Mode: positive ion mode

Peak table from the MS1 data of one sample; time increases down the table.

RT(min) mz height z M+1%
6.90 102.505 3.0e0 - -
6.90 231.065 2.0e0 - -
6.91 143.956 1.8e1 - -
6.91 145.938 1.7e1 - -
6.91 236.944 1.0e1 - -
6.91 187.973 8.1e0 - -
6.91 210.939 5.1e0 - -
6.91 113.011 4.1e0 - -
6.92 101.503 3.0e0 - -
6.93 114.972 1.6e1 - -
6.93 149.956 6.3e0 - -
6.93 112.016 3.5e1 - -
6.93 171.997 1.9e1 - -
6.93 102.128 5.1e0 - -
6.95 519.246 2.0e0 - -
6.96 616.275 3.0e0 - -
6.97 159.968 1.9e1 - -
6.97 171.994 1.9e1 - -
6.97 131.975 6.1e0 - -
6.97 142.984 5.8e0 - -
6.97 259.894 3.0e0 - -
6.98 285.173 8.1e0 - -
6.98 112.516 7.1e0 - -
6.98 275.876 3.0e0 - -
6.98 156.146 2.0e0 - -
6.98 130.008 1.3e1 - -
6.98 570.311 2.0e0 - -
7.00 148.980 4.1e0 - -
7.01 156.970 2.2e1 - -
7.01 498.143 1.6e1 - -
7.01 258.901 1.3e1 - -
7.02 154.991 2.1e1 - -
7.02 112.518 8.0e0 - -
7.03 145.937 1.8e1 - -
7.03 275.887 6.1e0 - -
7.03 146.983 5.1e0 - -
7.03 453.812 4.1e0 - -
7.03 100.956 3.0e0 - -
7.05 117.957 7.1e0 - -
7.05 929.408 3.0e0 - -
7.06 143.049 3.6e0 - -
7.08 144.986 6.1e0 - -
7.09 158.002 1.6e1 - -
7.09 143.961 9.7e0 - -
7.09 111.986 2.2e1 - -
7.09 100.011 7.1e0 - -
7.09 165.979 6.1e0 - -
7.10 131.970 4.1e0 - -
7.11 549.144 6.2e0 - -
7.11 138.976 4.1e0 - -
7.12 171.994 1.7e1 - -
7.12 169.978 1.4e1 - -
7.13 715.365 3.5e1 - -
7.13 107.084 1.1e1 - -
7.14 301.072 3.7e1 - -
7.14 387.154 3.4e1 - -
7.14 374.287 3.4e1 - -
7.14 257.191 3.4e1 - -
7.14 681.425 3.2e1 - -
7.14 346.259 3.0e1 - -
7.14 135.116 1.6e1 - -
7.14 424.143 1.2e1 - -
7.14 131.080 6.1e0 - -
7.15 708.390 2.2e1 - -
7.15 159.118 2.1e1 - -
7.15 311.228 2.0e1 - -
7.15 269.095 6.1e0 - -
7.16 177.129 1.9e1 - -
7.16 182.976 1.5e1 - -
7.16 388.155 9.1e0 - -
7.17 557.163 2.5e1 - -
7.17 100.014 5.1e0 - -
7.18 150.139 8.1e0 - -
7.19 361.273 5.1e0 - -
7.20 159.966 1.6e1 - -
7.20 102.033 5.9e0 - -
7.21 171.997 1.7e1 - -
7.22 111.983 2.7e1 - -
7.23 675.223 6.1e0 - -
7.24 176.966 8.1e0 - -
7.25 139.992 1.5e1 - -
7.25 111.520 1.3e1 - -
7.26 101.511 2.0e0 - -
7.26 141.958 3.6e1 - -
7.26 154.988 2.1e1 - -
7.26 149.952 8.1e0 - -
7.27 112.017 3.6e1 - -
7.28 117.965 9.2e0 - -
7.28 113.015 8.1e0 - -
7.28 208.943 8.1e0 - -
7.28 109.022 5.1e0 - -
7.29 115.964 1.7e1 - -
7.29 155.967 3.0e0 - -
7.30 110.516 4.1e0 - -
7.31 116.977 3.0e0 - -
7.31 117.935 1.0e1 - -
7.31 101.505 4.1e0 - -
7.32 273.170 2.0e0 - -
7.33 126.962 1.1e1 - -
7.33 100.010 4.1e0 - -
7.33 110.970 2.0e0 - -
7.34 169.980 2.3e1 - -
7.34 100.509 2.2e1 - -
7.34 114.972 1.4e1 - -
7.34 241.888 1.4e1 - -
7.34 112.519 1.1e1 - -
7.34 126.958 8.1e0 - -
7.35 130.004 9.1e0 - -
7.36 184.980 1.0e1 - -
7.36 114.072 5.1e0 - -
7.37 110.017 3.8e1 - -
7.37 113.020 7.1e0 - -
7.38 159.968 2.1e1 - -
7.38 408.781 2.0e0 - -
7.39 145.935 1.8e1 - -
7.39 169.983 1.6e1 - -
7.39 176.966 8.6e0 - -
7.41 396.217 1.0e1 - -
7.41 113.015 7.1e0 - -
7.41 140.996 7.1e0 - -
7.41 101.012 3.0e0 - -
7.42 117.960 1.3e1 - -
7.42 112.966 1.6e1 - -
7.42 202.953 3.0e0 - -
7.43 102.507 4.1e0 - -
7.45 112.016 3.6e1 - -
7.45 129.954 4.1e0 - -
7.46 139.989 1.5e1 - -
7.46 111.518 1.3e1 - -
7.48 171.991 2.4e1 - -
7.48 111.985 2.2e1 - -
7.48 114.972 1.1e1 - -
7.48 147.966 8.2e0 - -
7.48 167.984 4.1e0 - -
7.48 159.964 1.8e1 - -
7.49 165.130 2.3e1 - -
7.49 131.965 6.1e0 - -
7.50 115.965 2.4e1 - -
7.50 130.008 1.2e1 - -
7.51 147.119 2.3e1 - -
7.51 158.003 1.9e1 - -
7.51 130.012 1.2e1 - -
7.51 110.523 6.1e0 - -
7.51 156.994 4.2e0 - -
7.53 100.509 2.2e1 - -
7.53 139.992 1.9e1 - -
7.54 115.963 1.7e1 - -
7.55 141.959 3.7e1 - -
7.55 613.299 1.4e1 - -
7.56 159.115 3.7e1 - -
7.56 507.370 3.4e1 - -
7.56 376.314 2.7e1 - -
7.56 612.288 2.1e1 - -
7.56 151.112 2.0e1 - -
7.56 253.072 1.7e1 - -
7.56 384.164 1.4e1 - -
7.56 768.322 1.2e1 - -
7.56 525.111 6.1e0 - -
7.57 367.151 2.4e1 - -
7.57 167.145 2.2e1 - -
7.57 135.120 1.8e1 - -
7.58 117.934 1.2e1 - -
7.59 171.995 1.6e1 - -
7.59 426.168 1.3e1 - -
7.60 213.146 2.3e1 - -
7.60 137.991 4.1e0 - -
7.62 111.982 2.1e1 - -
7.62 196.141 1.8e1 - -
7.64 367.162 1.6e1 - -
7.64 156.970 1.3e1 - -
7.66 137.131 2.4e1 - -
7.66 268.079 2.0e1 - -
7.66 348.275 1.3e1 - -
7.66 121.102 1.2e1 - -
7.66 123.075 6.6e0 - -
7.67 581.137 1.1e1 - -
7.67 111.082 5.1e0 - -
7.67 200.994 4.1e0 - -
7.69 158.001 1.5e1 - -
7.70 141.962 3.4e1 - -
7.70 130.009 9.4e0 - -
7.71 112.019 3.1e1 - -
7.71 267.124 9.1e0 - -
7.71 171.146 3.0e0 - -
7.73 112.514 8.1e0 - -
7.75 114.971 1.7e1 - -
7.75 145.933 1.4e1 - -
7.75 101.015 6.1e0 - -
7.75 100.012 6.1e0 - -
7.75 111.522 1.7e1 - -
7.76 101.508 7.1e0 - -
7.77 102.125 4.1e0 - -
7.77 171.146 3.0e0 - -
7.78 241.884 1.6e1 - -
7.79 112.963 2.1e1 - -
7.79 171.992 1.5e1 - -
7.79 258.891 1.2e1 - -
7.79 366.985 3.0e0 - -
7.79 102.508 2.0e0 - -
7.80 154.994 2.2e1 - -
7.80 241.890 2.0e1 - -
7.80 171.996 1.8e1 - -
7.80 165.985 8.1e0 - -
7.81 182.984 1.1e1 - -
7.81 147.966 5.1e0 - -
7.81 313.897 3.0e0 - -
7.81 158.006 1.7e1 - -
7.81 187.957 1.0e1 - -
7.81 130.012 9.1e0 - -
7.82 111.984 2.4e1 - -
7.82 143.958 1.3e1 - -
7.82 117.936 1.0e1 - -
7.82 131.967 6.3e0 - -
7.82 482.254 3.0e0 - -
7.82 487.240 2.0e0 - -
7.84 149.964 9.1e0 - -
7.85 114.077 3.0e0 - -
7.86 153.982 1.0e1 - -
7.86 110.519 4.1e0 - -
7.86 127.033 2.0e0 - -
7.86 116.976 6.1e0 - -
7.87 257.222 2.1e1 - -
7.87 505.282 1.3e1 - -
7.87 160.963 5.1e0 - -
7.88 620.234 7.1e0 - -
7.89 172.994 6.2e0 - -
7.89 101.068 6.1e0 - -
7.89 255.217 3.0e0 - -
7.90 114.972 1.5e1 - -
7.90 144.990 4.1e0 - -
7.91 301.256 3.7e1 - -
7.91 532.305 1.1e1 - -
7.91 602.370 9.3e0 - -
7.91 149.030 4.1e0 - -
7.91 531.292 3.1e1 - -
7.91 101.008 4.1e0 - -
7.93 154.986 1.7e1 - -
7.94 115.963 1.9e1 - -
7.94 159.970 1.8e1 - -
7.94 139.993 1.5e1 - -
7.94 124.957 6.0e0 - -
7.95 167.988 3.0e0 - -
7.97 111.522 1.1e1 - -
7.97 100.015 7.1e0 - -
7.98 110.527 4.1e0 - -
7.98 109.514 3.0e0 - -
7.99 114.966 1.7e1 - -
7.99 283.242 1.2e1 - -
7.99 552.349 5.1e0 - -
8.00 301.255 2.4e1 - -
8.00 116.978 4.1e0 - -
8.01 550.306 2.2e1 - -
8.01 101.071 4.1e0 - -
8.02 567.328 3.1e1 - -
8.02 101.504 4.1e0 - -
8.02 142.993 4.1e0 - -
8.02 100.510 2.1e1 - -
8.02 112.959 1.6e1 - -
8.02 208.957 8.1e0 - -
8.04 531.301 1.1e1 - -
8.04 243.883 9.1e0 - -
8.04 188.972 3.0e0 - -
8.04 114.079 3.0e0 - -
8.05 204.969 5.9e0 - -
8.06 169.984 1.8e1 - -
8.06 182.974 1.8e1 - -
8.07 609.282 3.0e0 - -
8.08 182.979 1.6e1 - -
8.09 101.502 5.1e0 - -
8.09 109.020 3.0e0 - -
8.12 139.985 2.6e1 - -
8.13 102.012 7.1e0 - -
8.14 169.978 2.3e1 - -
8.15 110.019 2.9e1 - -
8.15 258.890 2.1e1 - -
8.15 184.989 1.7e1 - -
8.16 111.983 2.9e1 - -
8.16 208.938 6.1e0 - -
8.16 137.959 5.1e0 - -
8.16 127.964 5.1e0 - -
8.17 109.025 5.1e0 - -
8.19 139.989 1.8e1 - -
8.19 241.881 1.6e1 - -
8.19 165.986 1.0e1 - -
8.19 125.977 7.1e0 - -
8.20 101.509 4.1e0 - -
8.20 146.974 4.1e0 - -
8.21 145.930 1.5e1 - -
8.21 100.011 6.1e0 - -
8.21 124.962 4.1e0 - -
8.21 115.111 2.0e0 - -
8.22 149.021 5.1e0 - -
8.23 144.979 9.1e0 - -
8.23 102.011 6.8e0 - -
8.23 138.994 4.5e0 - -
8.24 184.992 1.0e1 - -
8.24 228.194 2.5e1 - -
8.25 182.983 2.0e1 - -
8.25 117.963 1.4e1 - -
8.25 485.259 2.0e0 - -
8.27 117.937 9.0e0 - -
8.27 131.972 7.1e0 - -
8.27 138.979 4.1e0 - -
8.28 204.967 5.1e0 - -
8.28 124.966 4.1e0 - -
8.29 130.010 1.2e1 - -
8.30 184.985 1.8e1 - -
8.30 142.969 8.6e0 - -
8.30 171.994 2.1e1 - -
8.30 109.984 4.3e0 - -
8.31 112.964 1.5e1 - -
8.31 512.856 3.0e0 - -
8.33 110.020 2.7e1 - -
8.33 100.508 2.4e1 - -
8.33 114.976 1.3e1 - -
8.33 176.977 4.1e0 - -
8.34 137.964 4.1e0 - -
8.35 113.014 1.2e1 - -
8.35 165.993 7.1e0 - -
8.35 102.095 6.1e0 - -
8.36 169.982 2.1e1 - -
8.36 112.959 1.6e1 - -
8.38 130.005 7.4e0 - -
8.38 140.997 6.1e0 - -
8.38 311.214 3.4e0 - -
8.39 170.976 5.1e0 - -
8.39 286.881 3.0e0 - -
8.41 115.967 2.3e1 - -
8.41 303.887 1.3e1 - -
8.41 110.017 3.0e1 - -
8.41 117.966 6.1e0 - -
8.41 146.977 5.1e0 - -
8.42 171.995 1.6e1 - -
8.42 125.969 6.8e0 - -
8.42 497.308 6.1e0 - -
8.43 143.962 1.1e1 - -
8.43 102.012 6.1e0 - -
8.43 128.025 2.0e0 - -
8.44 195.139 4.1e0 - -
8.45 114.075 3.0e0 - -
8.46 139.986 2.1e1 - -
8.46 201.008 7.1e0 - -
8.46 228.199 1.4e1 - -
8.46 284.906 5.9e0 - -
8.46 144.991 5.6e0 - -
8.47 111.519 1.5e1 - -
8.47 113.019 9.1e0 - -
8.47 187.960 6.1e0 - -
8.48 241.884 2.1e1 - -
8.48 145.933 1.9e1 - -
8.48 258.887 1.4e1 - -
8.48 101.005 3.0e0 - -
8.49 184.989 1.9e1 - -
8.50 158.003 1.9e1 - -
8.50 113.059 4.1e0 - -
8.51 143.959 2.1e1 - -
8.51 102.031 7.1e0 - -
8.51 127.973 4.1e0 - -
8.52 140.989 1.0e1 - -
8.52 113.013 9.1e0 - -
8.52 262.873 5.1e0 - -
8.52 132.962 4.1e0 - -
8.52 204.970 4.1e0 - -
8.52 188.970 2.0e0 - -
8.54 111.987 3.7e1 - -
8.55 112.963 1.3e1 - -
8.55 100.010 7.1e0 - -
8.57 171.997 1.7e1 - -
8.57 153.011 5.1e0 - -
8.58 223.983 7.1e0 - -
8.59 143.964 1.5e1 - -
8.60 200.998 5.1e0 - -
8.61 148.965 3.0e0 - -
8.62 159.969 2.3e1 - -
8.63 110.018 3.4e1 - -
8.63 241.890 2.8e1 - -
8.63 102.011 4.1e0 - -
8.63 182.976 2.2e1 - -
8.63 100.016 5.1e0 - -
8.65 112.955 1.5e1 - -
8.65 204.987 5.1e0 - -
8.66 139.992 1.6e1 - -
8.66 155.991 5.1e0 - -
8.68 101.069 5.1e0 - -
8.70 148.958 2.0e0 - -
8.71 145.936 2.6e1 - -
8.71 172.002 1.3e1 - -
8.71 163.994 4.1e0 - -
8.71 101.508 3.0e0 - -
8.72 113.019 1.1e1 - -
8.72 204.972 5.1e0 - -
8.72 125.965 5.0e0 - -
8.72 306.892 4.1e0 - -
8.72 149.027 3.0e0 - -
8.72 112.143 2.0e0 - -
8.74 100.008 8.1e0 - -
8.74 124.955 7.1e0 - -
8.74 116.973 3.0e0 - -
8.75 199.991 1.1e1 - -
8.75 114.972 1.1e1 - -
